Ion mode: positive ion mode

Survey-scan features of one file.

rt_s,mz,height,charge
42,526.887,1.1e2,-
43,109.994,8.1e2,-
43,223.980,5.5e2,-
43,640.864,5.5e2,-
43,182.954,5.2e2,-
43,671.816,4.1e2,1
43,638.865,4.1e2,-
43,254.935,3.9e2,1
43,639.865,3.8e2,-
43,641.859,3.8e2,-
43,669.819,3.8e2,-
43,200.966,3.6e2,-
43,642.858,3.3e2,-
43,670.817,3.2e2,-
43,382.917,2.6e2,-
43,225.979,2.4e2,1
43,224.984,2.1e2,-
43,384.917,2.0e2,-
43,643.846,1.9e2,-
43,183.957,1.9e2,-
43,112.963,1.5e2,-
43,414.871,1.4e2,-
43,201.969,1.3e2,-
43,231.920,1.2e2,-
43,612.870,1.1e2,-
43,613.858,1.0e2,-
43,112.001,3.5e2,-
43,140.956,3.5e2,-
43,184.953,2.2e2,-
43,700.772,1.9e2,1
43,268.940,1.8e2,-
43,114.985,1.8e2,-
43,383.917,1.7e2,-
43,128.016,1.4e2,-
43,202.967,1.4e2,-
43,112.965,1.4e2,-
43,444.817,1.3e2,-
43,410.907,1.0e2,-
43,555.839,9.9e1,-
44,213.907,3.9e2,-
44,413.868,2.7e2,-
44,151.031,1.3e2,-
44,527.868,1.0e2,-
44,270.941,9.6e1,-
44,415.869,1.4e2,-
46,322.855,5.1e2,-
47,274.867,2.2e2,-
47,542.713,6.8e2,-
47,458.756,6.3e2,-
47,544.714,3.8e2,-
47,632.632,3.7e2,-
47,716.591,2.9e2,-
47,460.757,2.9e2,-
47,548.673,2.7e2,-
47,464.716,2.5e2,-
47,800.550,2.2e2,-
47,884.507,1.6e2,-
47,618.654,1.1e2,-
47,878.539,9.8e1,-
48,290.837,2.9e3,-
48,206.874,1.7e3,-
48,122.918,1.1e3,-
48,292.838,9.6e2,-
48,208.878,5.4e2,-
48,124.919,2.0e2,-
48,374.796,1.4e2,-
48,291.844,1.4e2,-
49,112.892,6.6e2,-
49,204.864,3.4e2,-
49,222.984,2.9e2,-
50,185.027,5.7e2,-
50,175.113,1.6e2,-
50,166.911,1.4e2,-
50,174.889,1.8e2,-
50,296.060,1.5e2,-
50,340.795,1.4e2,-
51,258.104,1.8e2,-
51,148.053,6.1e2,1
51,130.042,5.0e2,-
51,102.051,1.5e2,-
51,310.815,8.7e1,-
52,147.070,3.3e2,-
52,252.967,9.1e1,-
52,215.013,1.7e2,-
53,219.019,2.3e2,-
53,455.103,3.7e2,-
54,293.055,6.2e2,-
54,138.048,3.7e2,-
55,263.006,7.6e2,-
55,490.166,4.8e2,-
55,116.064,4.1e2,-
55,543.115,1.1e3,1
55,335.055,4.6e2,-
55,343.114,2.7e2,-
55,123.051,1.6e2,-
55,161.088,1.5e2,-
55,289.085,1.2e2,-
56,348.057,1.1e3,-
56,365.092,4.2e2,-
56,276.110,3.0e2,-
56,127.035,2.5e2,-
56,503.191,2.3e2,-
56,145.045,1.7e2,-
56,706.161,1.3e2,-
56,1047.259,1.2e2,-
56,382.065,1.3e3,-
56,383.065,1.1e3,1
56,365.095,4.8e2,-
56,1065.285,2.9e2,-
56,613.140,1.1e2,-
56,738.126,8.4e1,1
56,381.637,8.4e1,-
57,381.048,3.7e3,-
57,723.174,6.4e2,1
57,460.191,2.9e2,-
58,118.082,2.1e2,-
58,859.098,1.6e2,-
58,623.040,1.8e2,-
59,242.982,4.5e2,-
59,277.022,3.0e2,-
59,280.939,1.1e2,-
59,277.025,2.9e2,-
79,118.082,2.1e2,-
80,348.056,1.2e3,-
80,484.102,2.1e2,-
80,277.024,2.0e2,-
85,150.054,1.5e2,-
90,242.983,2.4e2,-
90,169.008,1.9e2,-
91,393.974,2.4e2,-
91,438.966,1.7e2,-
92,437.964,2.3e2,-
92,129.014,2.1e2,1
92,138.998,2.0e2,-
92,438.972,1.8e2,-
92,111.003,9.3e1,-
92,230.985,8.9e1,-
92,381.072,8.3e1,1
95,337.081,1.5e2,2
108,165.047,5.1e2,-
108,123.038,4.0e2,-
108,643.150,5.7e2,1
109,322.075,5.2e2,2
109,514.112,1.2e2,-
110,332.125,3.6e2,1
111,229.149,1.0e2,-
112,147.041,8.4e1,-
113,613.141,8.5e2,1
113,182.071,6.4e2,-
113,307.068,6.1e2,2
113,136.071,2.6e2,1
113,484.102,2.0e2,-
113,308.075,1.7e2,-
113,183.078,9.3e1,-
113,130.046,8.9e1,-
113,166.056,8.5e1,-
113,101.019,1.9e2,1
114,407.992,1.3e2,-
117,348.063,2.7e2,-
118,268.087,1.4e3,-
119,269.100,3.4e2,-
119,136.056,3.0e2,-
122,152.053,1.1e2,-
123,132.093,5.7e2,-
126,346.104,1.5e2,-
130,229.150,1.4e2,-
136,160.071,9.3e1,-
153,120.071,7.2e2,-
153,167.086,1.9e2,-
153,121.079,1.4e2,-
153,131.046,8.5e1,-
156,368.088,9.3e1,1
158,384.111,9.7e1,1
160,281.143,1.4e2,-
162,220.109,4.8e2,-
162,404.139,2.0e2,-
162,422.147,9.9e1,-
163,308.084,1.8e2,-
164,219.128,1.7e2,-
171,203.133,1.0e2,-
175,474.160,7.6e2,1
182,298.092,1.2e2,-
183,501.110,2.8e2,-
186,235.137,3.9e2,-
188,449.183,2.2e2,-
188,448.180,9.7e2,1
191,205.091,4.1e2,-
192,189.068,1.7e2,-
192,413.133,1.3e2,-
192,593.184,1.1e2,-
194,307.161,1.8e2,-
200,265.148,1.1e2,-
200,757.197,1.9e2,-
201,231.165,2.2e2,-
211,611.145,2.1e2,-
214,347.123,1.0e2,-
214,438.179,2.3e2,-
216,582.136,2.7e3,1
216,1161.265,3.9e2,-
216,563.120,1.7e2,1
